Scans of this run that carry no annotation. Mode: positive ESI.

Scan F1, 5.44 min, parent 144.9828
(103.959,240) (121.965,1000) (131.949,191)

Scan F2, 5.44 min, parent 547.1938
(133.973,42) (199.045,37) (233.081,232) (317.111,30) (336.992,60) (337.099,1000) (337.197,31) (338.044,43) (338.109,227) (366.159,42)

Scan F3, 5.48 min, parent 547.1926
(231.095,33) (233.071,115) (234.087,34) (311.019,26) (336.982,22) (337.104,1000) (338.082,71) (338.115,118) (339.043,22) (461.945,23)

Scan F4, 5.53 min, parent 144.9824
(103.957,105) (121.969,1000) (131.917,84) (131.967,59) (144.980,914)

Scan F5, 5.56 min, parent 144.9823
(103.956,124) (121.967,1000) (122.019,143) (122.964,209) (123.960,33) (144.980,729)

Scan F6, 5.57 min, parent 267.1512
(155.101,227) (169.097,568) (194.990,261) (239.143,670) (242.957,545) (245.037,716) (246.046,545) (265.147,1000)

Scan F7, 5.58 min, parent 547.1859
(233.082,109) (268.155,34) (337.102,1000) (338.107,232) (339.091,73) (339.120,33) (365.140,29) (427.127,29) (506.296,31) (545.021,37)

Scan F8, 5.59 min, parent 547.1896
(163.082,24) (233.078,167) (234.070,45) (247.934,24) (337.104,1000) (338.107,311) (339.100,61) (374.988,25) (412.094,23) (527.435,26)

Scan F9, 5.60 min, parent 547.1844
(203.063,24) (233.076,165) (234.072,26) (281.935,24) (337.105,1000) (338.106,167) (339.051,32) (339.115,51) (514.140,28) (529.764,31)

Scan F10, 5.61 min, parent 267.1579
(161.095,942) (195.138,217) (245.074,1000) (249.097,522) (249.152,565) (249.202,478) (250.147,580)

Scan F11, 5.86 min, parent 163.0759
(104.995,184) (105.033,147) (106.041,136) (163.079,1000)

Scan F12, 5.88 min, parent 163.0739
(105.023,168) (106.038,145) (135.049,133) (163.073,1000)

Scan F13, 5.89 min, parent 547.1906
(233.021,62) (233.076,150) (285.064,53) (337.101,1000) (338.106,362) (339.115,35) (412.227,51) (446.870,40) (503.191,46) (505.266,39)

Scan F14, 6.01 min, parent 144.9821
(102.971,114) (103.941,130) (103.961,137) (121.968,1000) (122.966,124) (144.981,523)

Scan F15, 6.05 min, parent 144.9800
(121.951,193) (121.968,1000) (122.008,38) (131.942,177) (131.969,85) (144.979,968)

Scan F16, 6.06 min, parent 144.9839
(121.964,460) (144.982,1000)

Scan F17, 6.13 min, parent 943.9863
(283.148,99) (326.860,81) (332.842,95) (365.125,97) (463.166,103) (474.948,66) (515.795,66) (630.862,70) (722.041,85) (943.985,1000)

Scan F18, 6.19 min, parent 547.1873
(233.076,167) (235.084,28) (335.155,29) (336.845,33) (337.101,1000) (338.108,239) (339.104,53) (423.250,31) (476.010,33) (547.192,32)

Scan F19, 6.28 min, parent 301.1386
(233.069,27) (301.139,1000)

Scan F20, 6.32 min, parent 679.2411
(337.101,623) (338.111,147) (365.135,1000) (366.139,295) (367.138,38)

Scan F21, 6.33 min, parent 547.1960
(231.097,44) (232.996,39) (233.067,133) (337.043,94) (337.103,1000) (338.056,96) (338.110,198) (340.101,38) (354.990,38) (513.370,65)

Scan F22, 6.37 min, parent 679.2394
(283.145,23) (337.100,531) (338.072,51) (338.105,125) (339.082,24) (364.219,22) (365.132,1000) (366.055,31) (366.136,201) (367.146,29)

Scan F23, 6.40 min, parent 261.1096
(259.201,34) (261.106,1000)

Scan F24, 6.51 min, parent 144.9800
(103.947,456) (121.941,532) (121.962,1000) (122.065,323) (129.056,279) (131.961,449)

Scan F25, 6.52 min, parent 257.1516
(159.133,893) (163.069,589) (164.077,1000) (241.058,893) (255.111,446)

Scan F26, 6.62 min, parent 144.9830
(103.958,141) (109.063,85) (121.965,429) (131.965,87) (144.980,1000)

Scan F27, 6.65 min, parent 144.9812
(103.935,115) (103.958,161) (121.946,253) (121.964,638) (122.021,135) (144.978,1000)

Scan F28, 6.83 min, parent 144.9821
(103.958,189) (121.964,494) (123.952,92) (123.968,149) (133.959,129) (144.985,1000)

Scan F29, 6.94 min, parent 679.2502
(337.031,27) (337.105,478) (338.089,61) (338.111,98) (365.017,33) (365.061,53) (365.136,1000) (366.093,26) (366.141,169) (367.144,35)

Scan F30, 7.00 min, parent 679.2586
(117.084,20) (337.042,48) (337.107,629) (338.102,74) (364.988,22) (365.028,31) (365.135,1000) (366.133,200) (367.115,26) (367.146,31)

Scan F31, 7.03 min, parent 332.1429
(105.035,119) (149.058,1000) (149.967,42) (150.129,22) (151.056,91) (158.015,99) (223.885,73) (241.024,63) (318.830,36) (330.330,75)

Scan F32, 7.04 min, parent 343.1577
(105.035,163) (127.145,106) (163.025,84) (163.037,77) (163.074,1000) (164.049,45) (164.082,179) (230.077,105) (341.257,146)

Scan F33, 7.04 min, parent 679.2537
(337.105,526) (338.079,63) (338.107,72) (365.132,1000) (366.135,222) (367.148,65)

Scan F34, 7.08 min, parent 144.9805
(121.968,909) (135.014,163) (144.984,1000)

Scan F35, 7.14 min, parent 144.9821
(103.951,131) (121.962,455) (144.985,1000)

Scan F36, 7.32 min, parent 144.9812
(96.079,69) (103.955,136) (121.928,90) (121.968,1000) (123.889,63) (144.978,811)

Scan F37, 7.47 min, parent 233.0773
(135.058,59) (233.075,1000)

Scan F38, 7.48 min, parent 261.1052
(216.014,950) (226.159,1000)

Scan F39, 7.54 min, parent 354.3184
(217.080,570) (223.063,527) (310.302,462) (331.292,839) (331.310,1000) (332.220,516) (332.305,699) (350.316,667) (352.151,516) (354.318,871)

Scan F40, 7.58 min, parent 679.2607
(158.937,22) (186.121,21) (336.996,22) (337.105,596) (338.112,99) (365.133,1000) (366.137,191) (367.146,35)

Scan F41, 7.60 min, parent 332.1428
(106.037,138) (149.059,1000) (150.067,284) (262.116,81) (263.131,126) (315.133,126) (329.997,105)

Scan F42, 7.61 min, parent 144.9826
(103.952,59) (103.961,76) (121.927,193) (121.967,707) (123.929,32) (123.959,155) (144.981,1000)

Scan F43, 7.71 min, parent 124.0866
(123.095,204) (124.062,230) (124.087,1000) (124.243,34)

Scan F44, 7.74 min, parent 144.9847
(103.958,118) (121.967,1000) (131.936,65)

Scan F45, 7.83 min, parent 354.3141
(82.027,130) (83.085,105) (96.016,153) (209.076,130) (226.954,113) (313.293,115) (314.290,199) (331.299,1000) (332.314,292) (354.315,960)

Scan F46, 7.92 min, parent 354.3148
(222.059,342) (233.043,284) (313.263,284) (313.283,387) (331.215,280) (331.300,609) (331.364,346) (333.326,247) (349.312,239) (354.319,1000)

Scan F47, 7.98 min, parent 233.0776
(161.097,23) (233.076,1000)

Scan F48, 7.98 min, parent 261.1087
(183.139,1000) (187.248,450)

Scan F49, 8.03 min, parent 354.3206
(157.094,556) (216.926,574) (226.943,510) (229.188,510) (251.212,620) (285.073,759) (313.292,834) (331.243,815) (331.289,1000) (349.312,547)

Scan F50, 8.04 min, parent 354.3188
(121.053,130) (168.976,99) (222.050,106) (295.165,97) (331.252,173) (331.306,602) (332.302,427) (333.307,231) (349.313,218) (354.314,1000)

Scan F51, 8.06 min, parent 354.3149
(83.081,128) (99.061,128) (101.059,133) (132.091,152) (143.096,133) (233.084,109) (316.205,106) (331.307,1000) (332.299,157) (349.245,109)

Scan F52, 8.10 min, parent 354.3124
(233.075,294) (273.238,261) (291.087,234) (313.292,332) (331.301,1000) (332.313,500) (333.256,228) (333.298,277) (337.218,245) (337.273,266)

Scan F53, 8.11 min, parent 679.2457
(337.025,23) (337.106,503) (338.108,74) (365.135,1000) (366.132,211)

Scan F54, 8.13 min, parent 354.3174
(103.059,118) (131.086,197) (147.093,104) (223.051,104) (314.297,109) (331.250,111) (331.299,1000) (332.275,127) (352.210,139) (354.312,433)

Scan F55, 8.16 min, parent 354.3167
(127.094,171) (131.082,123) (173.128,174) (285.014,184) (313.290,177) (317.702,113) (331.291,494) (332.294,332) (337.303,165) (354.318,1000)

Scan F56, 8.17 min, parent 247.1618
(124.072,412) (124.088,1000) (125.094,193) (129.855,55) (166.095,223) (178.112,151) (206.126,126) (206.147,134) (230.133,189)

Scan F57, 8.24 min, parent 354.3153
(117.071,222) (119.087,191) (185.807,231) (195.112,307) (226.939,200) (313.283,507) (315.262,307) (331.302,1000) (332.311,267) (354.312,582)

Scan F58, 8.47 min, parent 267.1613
(95.089,151) (169.992,49) (267.158,1000)

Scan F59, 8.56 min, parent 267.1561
(155.094,728) (199.088,1000) (223.118,443) (265.198,828)

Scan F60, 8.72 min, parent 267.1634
(126.134,920) (196.061,960) (222.117,220) (228.113,1000)

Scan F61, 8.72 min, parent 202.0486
(131.951,200) (156.157,130) (182.043,295) (187.093,330) (202.047,1000)

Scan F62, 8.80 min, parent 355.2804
(124.096,51) (177.095,52) (196.865,35) (216.036,53) (256.024,50) (283.089,22) (353.121,48) (355.280,1000)

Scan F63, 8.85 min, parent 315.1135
(105.032,129) (149.025,200) (149.058,1000) (150.067,137) (150.968,46) (216.134,23) (313.209,88)

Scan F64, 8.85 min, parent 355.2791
(134.038,219) (161.988,695) (187.144,451) (217.051,610) (222.049,232) (239.149,720) (299.112,744) (309.163,1000) (340.155,902)

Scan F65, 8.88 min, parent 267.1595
(191.149,157) (193.196,127) (251.186,108) (265.139,167) (267.162,1000)

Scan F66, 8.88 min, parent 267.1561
(91.061,135) (181.083,162) (233.064,89) (249.066,110) (249.109,131) (267.153,1000)

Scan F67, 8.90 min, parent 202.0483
(200.957,207) (201.071,172) (201.151,97) (202.047,1000) (202.102,59) (202.226,131)

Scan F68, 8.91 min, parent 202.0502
(137.961,119) (162.904,177) (202.048,1000)

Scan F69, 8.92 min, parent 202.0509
(159.058,1000) (177.952,700)

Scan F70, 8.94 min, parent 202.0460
(132.971,804) (145.073,322) (183.105,1000)

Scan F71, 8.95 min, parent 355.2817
(177.117,50) (222.054,145) (237.118,81) (259.129,92) (307.181,57) (353.108,47) (353.252,74) (355.280,1000)

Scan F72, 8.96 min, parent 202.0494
(175.070,1000)

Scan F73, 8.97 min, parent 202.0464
(87.031,55) (116.056,174) (202.046,1000)

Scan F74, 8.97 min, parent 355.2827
(353.276,69) (355.281,1000)

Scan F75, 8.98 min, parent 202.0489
(200.932,114) (200.965,61) (201.109,93) (201.969,134) (202.045,1000) (202.143,95)

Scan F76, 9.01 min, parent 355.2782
(103.076,99) (127.891,104) (151.850,29) (161.003,29) (172.147,75) (190.243,29) (269.135,81) (353.276,89) (355.275,1000)

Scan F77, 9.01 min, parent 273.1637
(255.243,171) (271.165,188) (273.168,1000)

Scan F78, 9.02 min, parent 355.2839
(154.052,559) (175.112,397) (190.101,705) (209.082,1000) (217.070,338) (351.871,529) (353.227,705) (353.378,603)

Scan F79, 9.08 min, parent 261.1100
(205.085,54) (261.110,1000)

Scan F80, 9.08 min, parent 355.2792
(160.936,596) (316.981,827) (331.228,673) (352.764,711) (353.279,1000)

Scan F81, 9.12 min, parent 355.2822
(90.973,46) (195.132,23) (211.041,47) (230.131,32) (256.077,50) (297.095,44) (297.252,33) (353.291,52) (355.281,1000)

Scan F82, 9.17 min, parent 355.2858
(117.087,746) (127.021,782) (222.045,746) (236.058,728) (267.142,1000) (277.130,728) (333.134,291)

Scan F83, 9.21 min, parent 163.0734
(105.037,129) (147.080,134) (163.073,1000)

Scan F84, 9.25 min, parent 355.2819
(222.045,95) (318.249,116) (337.083,88) (355.283,1000)

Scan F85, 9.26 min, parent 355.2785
(141.996,26) (240.049,27) (257.053,67) (297.107,16) (353.165,43) (353.199,61) (353.281,67) (355.278,1000)

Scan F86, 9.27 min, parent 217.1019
(155.103,71) (176.072,116) (202.110,116) (217.099,1000)

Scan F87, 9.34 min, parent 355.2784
(150.040,132) (353.033,80) (353.193,143) (355.277,1000)

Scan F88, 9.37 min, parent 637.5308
(283.224,18) (283.268,17) (321.082,21) (325.204,16) (337.052,16) (337.098,32) (338.068,17) (351.303,20) (635.422,26) (637.534,1000)

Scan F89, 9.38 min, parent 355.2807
(155.094,1000) (175.139,548) (222.058,548) (301.295,931) (339.175,301) (353.361,534)

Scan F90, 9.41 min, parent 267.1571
(95.074,54) (121.067,193) (223.091,190) (223.189,157) (267.154,1000)

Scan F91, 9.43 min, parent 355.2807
(173.141,237) (189.123,362) (195.134,336) (292.031,138) (295.143,217) (298.249,428) (318.318,224) (338.342,1000) (353.170,178)

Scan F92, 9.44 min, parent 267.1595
(109.060,1000) (173.116,880) (189.076,940) (232.054,580)

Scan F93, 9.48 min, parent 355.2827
(95.093,45) (183.148,42) (351.690,12) (352.059,16) (353.074,25) (353.136,21) (353.174,47) (353.250,41) (353.277,84) (355.279,1000)

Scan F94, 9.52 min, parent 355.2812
(168.060,37) (312.231,48) (353.154,73) (353.213,120) (355.283,1000)

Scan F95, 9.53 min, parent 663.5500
(234.175,14) (310.279,23) (319.186,13) (351.112,18) (365.127,15) (395.234,15) (551.326,15) (596.915,13) (661.572,16) (663.549,1000)

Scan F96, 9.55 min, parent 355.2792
(222.025,77) (281.093,190) (324.070,77) (355.279,1000)

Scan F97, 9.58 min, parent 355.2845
(124.114,180) (292.985,120) (339.228,95) (353.280,79) (355.283,1000)

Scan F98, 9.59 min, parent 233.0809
(147.350,45) (148.054,68) (233.078,1000)

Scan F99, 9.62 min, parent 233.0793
(173.167,290) (216.122,1000)

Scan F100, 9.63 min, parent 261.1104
(90.977,1000)

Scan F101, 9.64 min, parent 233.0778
(205.094,79) (233.081,1000)

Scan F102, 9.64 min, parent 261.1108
(114.089,161) (261.107,1000)

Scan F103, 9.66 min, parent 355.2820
(183.057,103) (191.144,103) (222.022,113) (293.218,53) (321.180,91) (353.138,115) (353.206,130) (355.286,1000)

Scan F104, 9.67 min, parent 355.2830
(126.047,71) (289.111,91) (355.282,1000)

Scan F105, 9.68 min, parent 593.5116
(119.091,9) (132.830,9) (251.113,14) (287.126,16) (289.851,13) (309.244,9) (338.104,12) (365.128,35) (415.350,11) (593.512,1000)

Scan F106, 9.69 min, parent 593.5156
(251.083,13) (280.088,15) (337.044,13) (337.111,25) (339.095,13) (365.115,14) (365.143,24) (431.477,21) (591.367,15) (593.508,1000)

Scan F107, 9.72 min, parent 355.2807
(212.092,79) (249.115,145) (331.290,86) (339.327,136) (353.196,88) (353.278,99) (355.284,1000)

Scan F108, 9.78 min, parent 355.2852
(235.981,292) (254.265,723) (285.816,1000) (286.981,800) (289.071,400) (294.077,416) (353.187,570)

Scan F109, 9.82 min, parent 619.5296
(207.057,19) (233.079,22) (271.929,20) (301.032,29) (307.094,22) (317.080,22) (337.106,33) (365.143,29) (366.095,26) (619.528,1000)

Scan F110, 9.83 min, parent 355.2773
(83.088,209) (218.921,133) (248.139,312) (336.080,96) (355.281,1000)

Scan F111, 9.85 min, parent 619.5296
(160.027,19) (188.006,30) (233.071,23) (293.856,21) (337.015,19) (337.072,23) (337.108,65) (340.098,21) (484.989,23) (619.525,1000)

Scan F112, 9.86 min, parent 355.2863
(154.881,23) (187.955,52) (337.115,34) (339.242,95) (355.286,1000)

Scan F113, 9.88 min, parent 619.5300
(158.960,43) (207.025,29) (233.053,38) (238.968,32) (268.161,26) (308.165,42) (337.098,94) (407.362,30) (424.984,29) (619.528,1000)

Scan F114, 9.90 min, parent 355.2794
(109.101,89) (129.986,131) (287.041,149) (337.281,122) (353.032,134) (353.088,102) (353.112,140) (353.215,138) (353.262,127) (355.283,1000)

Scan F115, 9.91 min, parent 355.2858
(184.888,558) (215.120,591) (226.958,1000) (353.219,885)

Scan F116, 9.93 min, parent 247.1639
(124.054,120) (124.086,1000) (125.085,163) (148.085,83) (165.107,47) (189.109,80) (204.125,49) (205.078,49) (206.134,80) (247.163,725)

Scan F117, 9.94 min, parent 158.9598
(90.976,1000) (113.940,72) (158.958,199)

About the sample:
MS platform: maXis
Run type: blank
Method: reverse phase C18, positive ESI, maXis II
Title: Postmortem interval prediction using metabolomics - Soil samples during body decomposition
